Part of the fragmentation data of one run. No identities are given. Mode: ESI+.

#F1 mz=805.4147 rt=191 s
major (>20%): 263.1263; 300.1081; 635.3036; 636.3062; 805.4120. moderate (5-20%): 70.0359; 84.0535; 120.0571; 129.0801; 166.0666; 169.1152; 171.0573; 189.0697; 209.0759; 226.1399; 229.1393; 240.1197; 244.1148; 245.1116; 264.1290; 326.1613; 341.1734; 389.1799; 447.1819; 588.3032; 589.2966; 617.2947; 637.3094.

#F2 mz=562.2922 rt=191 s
major (>20%): 70.0359; 120.0571; 174.0759; 200.1227; 206.1011; 217.1181; 228.1187; 229.1394; 263.1259. moderate (5-20%): 86.0692; 129.0800; 136.0533; 166.0665; 169.1137; 181.0783; 183.1307; 197.1117; 226.1399; 245.1133; 264.1289; 299.1328; 305.1750; 326.1610; 360.1843; 361.1868; 373.2153; 536.2847; 560.3365.

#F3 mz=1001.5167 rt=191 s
major (>20%): 365.2114; 594.3228; 1001.5148. moderate (5-20%): 155.0611; 230.0991; 261.1112; 337.2147; 366.2157; 595.3253; 741.3961; 744.4070; 772.4066; 773.4081. minor (<5%): 120.0574; 136.0527; 171.0566; 183.1313; 189.0688; 229.1396; 233.1131; 252.1208; 338.2189; 433.1873; 512.2825; 577.2950; 742.3961; 984.4908; 985.4893.

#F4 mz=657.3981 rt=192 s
major (>20%): 263.1264; 360.1838; 361.1867. moderate (5-20%): 171.1302; 197.1114; 199.1272; 264.1295. minor (<5%): 70.0360; 126.0321; 169.1143; 195.0956; 296.1858; 298.2013; 362.1894; 395.2585; 459.2556.

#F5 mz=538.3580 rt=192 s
major (>20%): 70.0360; 129.0795; 169.1143; 183.1310; 211.1278; 215.1231; 229.1396; 263.1261. moderate (5-20%): 84.0535; 86.0695; 120.0572; 136.0536; 181.0794; 184.1341; 197.1114; 212.1305; 216.1263; 217.1183; 226.1396; 230.1432; 240.1201; 245.1150; 264.1300; 310.2019; 324.2176; 328.2122; 389.1794; 538.3581.

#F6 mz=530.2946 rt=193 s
major (>20%): 127.0638; 155.0609; 229.1396. moderate (5-20%): 70.0360; 86.0694; 120.0574; 129.0799; 136.0540; 156.0626; 181.0312; 183.1308; 217.1182; 230.1426; 284.1273; 302.1401. minor (<5%): 84.0528; 86.0321; 110.0466; 116.0466; 128.0661; 171.0581; 189.0707; 244.1519; 245.1161; 252.1205; 263.1261; 274.1410; 337.2144.

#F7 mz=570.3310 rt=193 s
major (>20%): 70.0360; 86.0694; 183.1310; 197.1111; 211.1279; 225.1077; 247.0970. moderate (5-20%): 120.0571; 129.0793; 136.0534; 155.0603; 169.1142; 171.0582; 184.1344; 185.1472; 201.1058; 212.1305; 229.1031; 229.1390; 248.1001; 263.1264; 310.2021; 324.2189; 338.1972; 342.1923; 360.1845; 437.2703; 570.3303.

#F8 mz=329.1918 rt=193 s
major (>20%): 70.0361; 120.0572; 171.1301; 197.1112; 199.1272; 263.1260. moderate (5-20%): 72.0516; 166.0669; 169.1145; 172.1334; 200.1300; 264.1304; 280.1906; 296.1860; 298.2013. minor (<5%): 103.0293; 121.0604; 126.0319; 167.0983; 181.1156; 195.0963; 198.1141; 225.1088; 252.1937; 253.1776; 279.1586; 294.1710; 324.1827.

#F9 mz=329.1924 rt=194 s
major (>20%): 70.0361; 120.0572; 169.1143; 171.1301; 197.1107; 199.1271; 263.1258. moderate (5-20%): 72.0518; 166.0670; 172.1333; 200.1303; 264.1290; 280.1893; 296.1862; 298.2012. minor (<5%): 98.0337; 116.0467; 121.0607; 126.0324; 136.0912; 167.0986; 170.1174; 181.1153; 195.0948; 252.1938; 253.1780; 294.1705; 324.1804.

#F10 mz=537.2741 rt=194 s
major (>20%): 70.0359; 84.0532; 117.0461; 120.0570; 129.0466; 129.0794; 131.0629; 136.0536; 143.0639; 145.0803; 155.0647; 157.0806; 169.0815; 169.1145; 181.0820; 183.1308; 197.1134; 211.1288; 213.1475; 215.1233; 226.1401; 229.1399; 263.1265; 264.1297; 365.2030; 383.2139; 504.2369; 522.2479.

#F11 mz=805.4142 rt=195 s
major (>20%): 120.0572; 171.0582; 189.0687; 244.1149; 263.1259; 300.1085; 341.1737; 635.3038; 636.3079; 805.4113. moderate (5-20%): 70.0362; 86.0690; 129.0794; 136.0534; 155.0611; 199.0914; 226.1039; 227.0873; 229.1395; 245.1141; 264.1324; 326.1958; 360.1841; 389.1818; 419.1850; 447.1824; 504.2061; 803.4429.

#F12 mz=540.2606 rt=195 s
major (>20%): 70.0359; 91.0278; 117.0462; 120.0575; 129.0468; 129.0799; 131.0631; 133.0789; 141.0482; 143.0641; 145.0797; 155.0645; 157.0808; 167.0665; 169.0823; 171.0608; 171.0980; 181.0821; 183.0982; 195.0982; 197.1131; 211.1297; 213.1474; 215.1227; 229.1408; 263.1259; 365.2026; 383.2149.

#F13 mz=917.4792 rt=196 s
major (>20%): 189.0695; 318.1351; 431.2244; 488.2474; 559.2856; 573.3384; 601.3339; 616.3087; 701.3983; 711.3842; 729.3954; 730.3976; 789.4172; 917.4770. moderate (5-20%): 120.0578; 171.0576; 188.0857; 290.1382; 403.2286; 418.2048; 446.1994; 514.2645; 531.2906; 602.3350; 617.3113; 702.4009; 731.4012; 790.4207.

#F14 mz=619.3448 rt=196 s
major (>20%): 189.0692; 233.1501; 261.1470; 318.1714; 393.9639; 475.9902; 477.9855; 540.0042; 558.0156. moderate (5-20%): 86.0695; 120.0572; 171.0573; 229.1400; 289.9313; 319.1741; 326.1980; 331.9447; 351.9515; 403.2637; 413.9711; 415.9666; 455.9826; 457.9779; 541.0074. minor (<5%): 234.1535; 269.9244; 287.9370; 353.9486.

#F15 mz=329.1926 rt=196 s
major (>20%): 70.0361; 72.0520; 120.0575; 169.1140; 171.1301; 199.1267; 263.1265. moderate (5-20%): 121.0605; 166.0667; 167.0985; 170.1347; 172.1333; 181.1153; 197.1117; 200.1304; 264.1280; 280.1894; 296.1871; 298.2006. minor (<5%): 86.0687; 98.0332; 110.0462; 126.0309; 195.0956; 252.1922; 253.1758; 294.1693; 324.1799.

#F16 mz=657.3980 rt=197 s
major (>20%): 263.1264; 360.1836; 361.1864. moderate (5-20%): 171.1302; 197.1113; 199.1273; 264.1294. minor (<5%): 70.0358; 126.0320; 169.1144; 195.0957; 200.1301; 296.1861; 298.2012; 362.1895; 395.2593; 459.2560.

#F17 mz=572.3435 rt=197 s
major (>20%): 70.0359; 120.0570; 169.1143; 183.1313; 197.1115; 211.1279; 217.1178; 245.1138; 263.1261; 279.1586; 376.2155; 473.2720; 474.2747. moderate (5-20%): 86.0695; 126.0317; 127.0636; 155.0609; 171.0576; 195.0962; 201.1062; 206.1009; 229.1400; 264.1288; 268.1540; 342.1740; 360.1831; 377.2176; 572.3425.

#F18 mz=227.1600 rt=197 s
major (>20%): 86.0692; 114.0672; 154.1385. moderate (5-20%): 69.0406; 92.9939; 98.0706; 113.0107; 114.0164; 155.1425; 182.0648; 182.1354; 199.1625; 227.1584. minor (<5%): 72.0152; 84.0523; 85.0117; 96.0538; 97.0394; 112.0865; 123.0002; 125.0851; 126.0694; 130.9768; 170.0858; 181.0779; 181.1516; 183.0736; 225.0273.

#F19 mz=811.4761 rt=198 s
major (>20%): 263.1264; 353.2099; 360.1837; 361.1867. moderate (5-20%): 155.0613; 169.1145; 254.1368; 325.2138; 424.2862; 452.2816; 453.2846; 811.4743. minor (<5%): 197.1115; 226.1402; 255.1400; 264.1298; 296.1852; 308.1865; 326.2166; 351.1939; 354.2134; 362.1897; 407.2595; 425.2895; 459.2549; 549.3376.

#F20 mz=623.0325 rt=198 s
major (>20%): 393.9637; 475.9899; 477.9856; 540.0040; 558.0147; 623.0314. moderate (5-20%): 142.1016; 229.1397; 263.1264; 289.9321; 326.1974; 331.9442; 351.9514; 360.1836; 413.9710; 415.9660; 455.9831; 457.9798; 541.0066. minor (<5%): 120.0574; 171.0580; 189.0701; 269.9242; 329.9482; 333.9401; 353.9470; 373.9565; 395.9585.

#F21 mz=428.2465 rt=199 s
major (>20%): 70.0360; 169.1143; 171.0939; 197.1113; 199.0908; 263.1260; 280.1540; 296.1857; 298.1653; 360.1833; 369.2420; 397.2381; 398.2414. moderate (5-20%): 72.0519; 171.1303; 181.0788; 198.1147; 199.1270; 200.0940; 236.1245; 264.1297; 279.1574; 297.1880; 299.1682; 361.1857; 367.2616; 379.2272; 395.2581.

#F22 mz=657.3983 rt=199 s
major (>20%): 263.1262; 360.1835; 361.1867. moderate (5-20%): 171.1301; 197.1109; 199.1273; 264.1294. minor (<5%): 70.0360; 126.0320; 169.1143; 195.0956; 296.1859; 298.2008; 362.1898; 459.2549.

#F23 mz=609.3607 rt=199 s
major (>20%): 183.1311; 266.1007; 351.1940; 352.1967; 379.1899. moderate (5-20%): 70.0360; 120.0576; 156.1179; 183.0579; 184.1345; 211.1288; 238.1044; 267.1039; 380.1933; 450.2664; 478.2604. minor (<5%): 86.0693; 129.0802; 136.0540; 155.0610; 169.1140; 217.1171; 229.1398; 231.1556; 245.1145; 263.1274; 302.1394; 397.2381.

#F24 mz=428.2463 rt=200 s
major (>20%): 70.0359; 169.1145; 171.0937; 197.1114; 199.0908; 263.1261; 280.1542; 296.1858; 298.1652; 360.1836; 369.2419; 397.2379; 398.2412. moderate (5-20%): 72.0517; 171.1302; 181.0789; 198.1146; 199.1269; 200.0943; 264.1292; 279.1578; 297.1883; 299.1681; 361.1869; 367.2620; 379.2268; 395.2585. minor (<5%): 370.2452.

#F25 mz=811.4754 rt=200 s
major (>20%): 263.1263; 353.2100; 360.1837; 361.1867. moderate (5-20%): 155.0611; 169.1145; 197.1116; 254.1371; 325.2143; 424.2861; 452.2819; 811.4744. minor (<5%): 195.0958; 226.1396; 255.1399; 264.1290; 296.1854; 308.1869; 326.2151; 351.1946; 354.2141; 362.1893; 407.2586; 425.2887; 450.2669; 453.2850; 459.2555; 549.3358.

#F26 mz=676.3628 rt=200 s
major (>20%): 120.0572; 177.0837; 189.0693; 205.0806; 245.1509; 263.1257; 273.1478; 318.1703; 347.1992; 375.1954; 460.2868; 488.2824. moderate (5-20%): 86.0691; 143.0968; 171.0939; 190.0720; 228.1199; 262.1060; 274.1505; 302.1612; 330.1716; 341.2092; 348.2017; 376.1978; 386.2367; 443.2605; 461.2905; 489.2858.

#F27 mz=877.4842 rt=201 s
major (>20%): 833.4567; 877.4845. moderate (5-20%): 360.1840; 834.4610. minor (<5%): 86.0693; 120.0572; 129.0795; 136.0546; 155.0616; 171.0575; 183.1311; 189.0693; 199.0905; 211.1293; 226.1056; 227.0901; 229.1392; 244.1156; 263.1255; 326.1969; 336.1461; 361.1879; 496.3136; 552.3711; 686.3858; 730.4122; 731.4193; 835.4630.

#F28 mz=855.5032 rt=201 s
major (>20%): 263.1266; 298.1657; 360.1839; 361.1870; 397.2383; 496.3097. moderate (5-20%): 197.1117; 296.1863; 369.2425; 398.2414; 468.3141; 478.2984; 497.3130; 855.5021. minor (<5%): 169.1145; 171.0941; 199.0913; 264.1299; 280.1545; 299.1686; 362.1897; 379.2271; 395.2589; 459.2556; 469.3175; 593.3650.

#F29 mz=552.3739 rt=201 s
major (>20%): 183.1311; 211.1280; 229.1397. moderate (5-20%): 70.0360; 86.0693; 184.1342; 212.1312; 230.1429; 324.2184; 552.3737. minor (<5%): 126.0319; 306.2071; 325.2213; 342.2296; 421.2752; 439.2860.

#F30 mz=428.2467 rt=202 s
major (>20%): 70.0360; 169.1144; 171.0936; 197.1112; 199.0908; 263.1260; 280.1541; 296.1858; 298.1653; 360.1834; 369.2414; 397.2379; 398.2406. moderate (5-20%): 72.0522; 120.0575; 171.1305; 181.0791; 198.1146; 199.1263; 200.0947; 236.1255; 264.1292; 279.1585; 297.1887; 299.1686; 370.2443; 379.2254; 395.2583.

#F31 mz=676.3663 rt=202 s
major (>20%): 86.0690; 120.0572; 177.0837; 189.0693; 205.0804; 245.1512; 263.1252; 273.1476; 318.1722; 347.1993; 375.1954; 460.2878; 488.2827. moderate (5-20%): 70.0358; 129.0795; 171.0572; 171.0936; 188.0851; 190.0725; 228.1196; 229.1392; 330.1721; 360.1834; 376.1998; 386.2360; 443.2606; 461.2890; 489.2854.

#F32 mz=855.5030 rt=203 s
major (>20%): 360.1839; 361.1868; 397.2382; 496.3094. moderate (5-20%): 197.1114; 263.1264; 296.1863; 298.1656; 369.2427; 398.2408; 468.3142; 478.2985; 497.3126; 855.5015. minor (<5%): 169.1147; 199.0907; 264.1298; 280.1546; 299.1687; 362.1895; 379.2272; 395.2588; 459.2555; 593.3641.

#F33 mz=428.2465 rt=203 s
major (>20%): 70.0363; 169.1146; 171.0939; 197.1118; 199.0902; 263.1261; 296.1861; 298.1653; 360.1834; 397.2379; 398.2407. moderate (5-20%): 72.0514; 120.0579; 156.1182; 171.1304; 181.0795; 199.1276; 236.1251; 264.1287; 279.1587; 280.1537; 297.1886; 299.1690; 367.2624; 369.2426; 370.2458; 379.2285; 395.2586.

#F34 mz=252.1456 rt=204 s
major (>20%): 121.0414. moderate (5-20%): 91.0278; 93.0429; 103.0287; 110.0471; 122.0445; 130.9805; 148.9921. minor (<5%): 70.0359; 77.0107; 84.0551; 95.0350; 98.9505; 138.0680; 164.0499; 167.0073; 191.0054.

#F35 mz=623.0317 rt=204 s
major (>20%): 393.9644; 475.9894; 477.9856; 540.0037; 558.0148; 623.0312. moderate (5-20%): 289.9319; 331.9449; 351.9519; 413.9711; 415.9667; 455.9833; 457.9779; 541.0070. minor (<5%): 229.1396; 269.9251; 290.9162; 311.9360; 329.9494; 333.9406; 353.9475; 373.9570; 395.9599; 478.9841.

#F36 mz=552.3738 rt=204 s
major (>20%): 183.1311; 211.1280; 229.1399. moderate (5-20%): 70.0359; 86.0694; 184.1342; 212.1310; 230.1428; 324.2184; 552.3737. minor (<5%): 126.0320; 306.2072; 325.2214; 342.2298; 439.2853.

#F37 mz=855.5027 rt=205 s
major (>20%): 263.1259; 360.1836; 361.1871; 397.2382; 496.3091. moderate (5-20%): 197.1112; 199.0905; 296.1851; 298.1655; 369.2414; 395.2581; 398.2406; 468.3147; 478.2977; 497.3124; 855.5009. minor (<5%): 169.1145; 264.1289; 280.1541; 299.1691; 362.1897; 379.2273; 459.2546; 479.3009; 593.3643.

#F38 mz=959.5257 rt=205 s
major (>20%): 189.0691; 318.1345; 431.2235; 488.2479; 573.3378; 601.3345; 602.3370; 658.3559; 743.4468; 771.4426; 772.4443; 789.4167; 790.4210; 959.5243. moderate (5-20%): 171.0570; 188.0854; 290.1393; 403.2276; 460.2507; 489.2512; 505.2753; 574.3407; 630.3614; 640.3484; 659.3599; 744.4496; 753.4312; 773.4474.

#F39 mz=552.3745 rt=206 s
major (>20%): 183.1310; 211.1280; 229.1397. moderate (5-20%): 70.0361; 86.0695; 120.0574; 184.1343; 212.1306; 230.1427; 324.2184; 552.3726. minor (<5%): 115.0631; 126.0325; 129.0785; 171.0587; 181.0798; 189.0699; 226.1040; 244.1149; 245.1020; 263.1247; 278.1372; 306.2083; 325.2195; 341.1740; 342.2303; 439.2860.

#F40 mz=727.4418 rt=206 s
major (>20%): 142.1012; 263.1263; 360.1834; 361.1864. moderate (5-20%): 241.1769; 264.1301; 269.1733; 368.2468; 459.2548. minor (<5%): 70.0358; 143.1035; 195.0958; 197.1111; 242.1801; 270.1766; 362.1893; 369.2500; 460.2590.

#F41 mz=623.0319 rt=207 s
major (>20%): 393.9642; 475.9902; 477.9854; 540.0035; 558.0146; 623.0314. moderate (5-20%): 156.1177; 229.1393; 289.9320; 331.9441; 351.9521; 413.9707; 415.9660; 455.9835; 541.0064. minor (<5%): 269.9250; 287.9358; 290.9151; 291.9274; 329.9482; 353.9456; 373.9563; 395.9598; 457.9794.

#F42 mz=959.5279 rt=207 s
major (>20%): 120.0578; 171.0572; 188.0840; 189.0692; 318.1349; 360.1828; 431.2227; 460.2523; 488.2455; 573.3398; 601.3334; 602.3386; 658.3543; 743.4449; 771.4410; 772.4437; 789.4177; 959.5242. moderate (5-20%): 86.0690; 199.0904; 290.1398; 341.1744; 574.3403; 630.3602; 659.3572; 744.4495; 753.4318; 790.4230.

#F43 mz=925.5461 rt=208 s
major (>20%): 360.1837; 361.1867; 449.2713; 548.3423; 549.3452. moderate (5-20%): 223.1285; 251.1257; 263.1260; 350.1990; 450.2740; 467.2822; 566.3539; 907.5338. minor (<5%): 197.1115; 264.1297; 351.2010; 362.1896; 368.2103; 421.2758; 459.2558; 468.2868; 520.3472; 550.3473; 567.3574; 645.3959; 908.5359; 925.5503.

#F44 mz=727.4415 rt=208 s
major (>20%): 142.1012; 263.1261; 360.1834; 361.1870. moderate (5-20%): 241.1768; 264.1299; 269.1731; 368.2462; 459.2550. minor (<5%): 70.0359; 120.0575; 126.0321; 169.1142; 195.0954; 197.1115; 270.1769; 362.1891; 369.2498.

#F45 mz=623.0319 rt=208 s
major (>20%): 393.9639; 455.9831; 475.9899; 477.9856; 540.0042; 558.0151; 623.0316. moderate (5-20%): 156.1181; 229.1399; 289.9321; 302.1393; 331.9445; 351.9522; 413.9713; 415.9670; 457.9803; 541.0066. minor (<5%): 269.9245; 274.9203; 281.1737; 287.9357; 290.9166; 291.9275; 329.9493; 353.9487; 373.9569; 395.9613; 478.9808.

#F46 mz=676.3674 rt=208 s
major (>20%): 86.0691; 120.0571; 177.0833; 189.0695; 205.0803; 245.1515; 273.1474; 318.1715; 347.1989; 375.1951; 386.2368; 460.2868; 488.2829. moderate (5-20%): 86.0331; 143.0961; 171.0940; 190.0722; 228.1198; 233.1493; 274.1501; 302.1624; 330.1723; 341.2096; 348.2036; 376.1979; 443.2592; 461.2891; 489.2852.

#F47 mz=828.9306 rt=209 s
major (>20%): 244.1151; 341.1729; 342.1761; 673.3396. moderate (5-20%): 115.0624; 120.0576; 189.0694; 209.0751; 226.1028; 227.0899; 245.1144; 323.1625; 360.1838; 395.2240; 406.2005; 434.1962; 435.2007; 436.2493; 488.2465; 526.2665; 531.2532; 616.3450; 644.3385; 645.3434; 674.3426. minor (<5%): 199.0906; 263.1255; 454.2621.

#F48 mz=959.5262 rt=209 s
major (>20%): 189.0693; 318.1356; 360.1826; 431.2242; 488.2481; 573.3385; 601.3334; 658.3569; 743.4478; 771.4426; 772.4456; 789.4174; 790.4178; 959.5247. moderate (5-20%): 171.0576; 188.0853; 263.1270; 290.1389; 403.2276; 460.2515; 505.2747; 574.3411; 602.3369; 630.3621; 659.3602; 744.4501; 753.4324; 773.4466.

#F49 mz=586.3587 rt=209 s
major (>20%): 183.1314; 211.1279; 263.1261. moderate (5-20%): 70.0359; 86.0692; 184.1343; 212.1311; 264.1293; 324.2184; 586.3572. minor (<5%): 110.0470; 120.0572; 126.0317; 129.0791; 155.0615; 166.0675; 217.1175; 229.1399; 245.1144; 306.2061; 360.1849; 376.2148; 421.2764; 473.2735.

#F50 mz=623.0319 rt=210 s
major (>20%): 156.1179; 393.9633; 475.9896; 477.9860; 540.0038; 558.0154; 623.0315. moderate (5-20%): 229.1399; 281.1737; 289.9327; 331.9452; 351.9523; 394.2632; 413.9706; 415.9667; 455.9832; 457.9796; 541.0066. minor (<5%): 269.9257; 287.9355; 290.9156; 291.9278; 333.9389; 353.9471; 373.9570; 395.9603; 478.9808.

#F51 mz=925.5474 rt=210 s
major (>20%): 360.1837; 361.1863; 449.2711; 548.3420. moderate (5-20%): 251.1251; 263.1275; 350.1988; 450.2748; 459.2547; 467.2818; 549.3448; 566.3552; 907.5343; 925.5607. minor (<5%): 120.0576; 189.0691; 197.1106; 223.1282; 264.1291; 351.2042; 362.1892; 368.2100; 421.2760; 464.2449; 550.3467; 565.3692; 567.3547; 908.5349.

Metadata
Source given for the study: Skin microbe isolates
MS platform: impact HD
This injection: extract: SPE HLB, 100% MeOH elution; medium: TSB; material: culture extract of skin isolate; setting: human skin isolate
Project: Human Skin Microbiome Isolates
